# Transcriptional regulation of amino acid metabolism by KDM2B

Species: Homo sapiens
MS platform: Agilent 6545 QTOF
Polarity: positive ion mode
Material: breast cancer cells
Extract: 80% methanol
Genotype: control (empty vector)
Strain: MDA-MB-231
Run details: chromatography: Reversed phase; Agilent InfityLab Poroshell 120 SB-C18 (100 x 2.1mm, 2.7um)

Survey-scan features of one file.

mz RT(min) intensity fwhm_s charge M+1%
264.195 13.56 2.5e5 6 - -
251.127 13.58 9.3e5 4 1 16
262.180 13.58 2.1e5 6 1 24
296.184 13.58 1.8e5 5 - -
183.137 13.59 1.1e6 5 1 13
487.207 13.59 6.9e5 6 1 25
504.233 13.59 5.8e5 6 1 29
426.276 13.59 5.5e5 4 2 48
137.132 13.59 3.2e5 11 - -
532.265 13.59 2.8e5 6 1 26
173.028 13.60 2.4e5 225 - -
127.039 13.60 1.6e5 4 - -
300.325 13.63 1.1e6 5 1 19
293.174 13.63 2.7e5 6 - -
213.148 13.63 1.9e5 3 - -
285.205 13.65 4.3e5 6 - -
255.122 13.65 3.7e5 4 - -
328.211 13.65 2.9e5 6 - -
354.227 13.65 2.6e5 4 1 17
181.158 13.65 2.2e5 4 - -
234.205 13.65 2.0e5 3 - -
242.230 13.65 1.7e5 3 - -
267.195 13.66 4.7e5 7 - -
302.232 13.66 4.6e5 6 1 17
209.117 13.66 2.0e5 4 - -
294.227 13.66 2.0e5 5 - -
333.166 13.66 1.9e5 6 - -
223.169 13.66 1.7e5 51 - -
399.129 13.66 1.7e5 46 - -
792.495 13.67 8.7e5 5 2 104
528.667 13.67 6.7e5 4 3 115
821.533 13.67 3.2e5 4 1 54
237.111 13.67 3.0e5 6 1 13
523.994 13.68 2.0e5 4 3 111
785.489 13.69 6.5e5 6 2 86
193.122 13.70 4.5e5 5 - -
286.273 13.70 2.1e5 6 - -
127.072 13.70 1.9e5 10 - -
268.153 13.70 1.9e5 8 - -
207.138 13.72 7.2e5 6 1 15
224.164 13.72 1.8e5 4 - -
349.106 13.73 3.7e5 4 1 17
246.151 13.73 2.3e5 4 - -
239.199 13.74 3.2e5 10 - -
240.195 13.75 5.5e5 4 - -
228.268 13.75 4.3e5 3 - -
303.263 13.75 3.5e5 4 - -
427.246 13.75 1.6e5 5 - -
770.482 13.76 2.6e5 5 2 109
432.238 13.77 2.3e5 4 - -
513.992 13.77 2.1e5 5 3 82
460.268 13.77 1.7e5 5 1 43
415.211 13.77 1.7e5 5 - -
166.985 13.79 3.5e5 16 - -
245.174 13.79 2.9e5 3 - -
231.158 13.79 2.7e5 6 - -
342.190 13.79 2.4e5 6 - -
291.206 13.80 2.2e5 5 - -
246.148 13.81 1.4e6 4 1 17
312.216 13.81 9.2e5 6 1 18
318.280 13.81 5.2e5 4 1 17
334.221 13.82 1.5e6 5 1 17
317.195 13.82 9.6e5 4 - -
201.127 13.82 5.8e5 5 1 16
340.247 13.82 5.1e5 4 1 22
362.252 13.82 3.8e5 5 1 19
331.211 13.82 2.3e5 4 - -
925.584 13.83 5.3e5 4 1 49
233.174 13.83 1.7e5 4 - -
153.127 13.85 2.8e5 10 - -
245.193 13.85 2.0e5 16 - -
209.153 13.86 3.3e5 6 - -
136.061 13.86 3.2e5 454 - -
272.257 13.88 6.3e5 5 1 19
284.185 13.88 5.0e5 5 - -
193.122 13.88 4.3e5 4 - -
249.148 13.88 3.3e5 5 - -
534.342 13.88 2.5e5 3 3 81
235.169 13.88 2.3e5 22 - -
221.117 13.88 1.7e5 9 - -
254.174 13.89 1.4e6 5 - -
117.102 13.89 3.8e5 16 - -
537.217 13.89 2.6e5 6 1 31
205.122 13.89 2.3e5 11 - -
443.111 13.89 2.3e5 5 1 27
237.148 13.89 1.9e5 8 - -
225.090 13.90 6.8e5 4 - -
282.169 13.90 6.5e5 4 - -
352.080 13.90 4.3e5 5 1 21
107.049 13.90 4.0e5 5 - -
520.192 13.90 2.1e5 6 - -
112.112 13.90 1.8e5 93 - -
172.152 13.92 6.4e5 43 - -
136.021 13.92 2.8e5 6 - -
310.200 13.92 1.8e5 6 - -
523.994 13.93 8.1e5 5 3 112
128.107 13.93 4.0e5 125 - -
242.211 13.93 2.8e5 4 - -
243.194 13.94 4.9e5 6 - -
229.179 13.94 3.7e5 9 - -
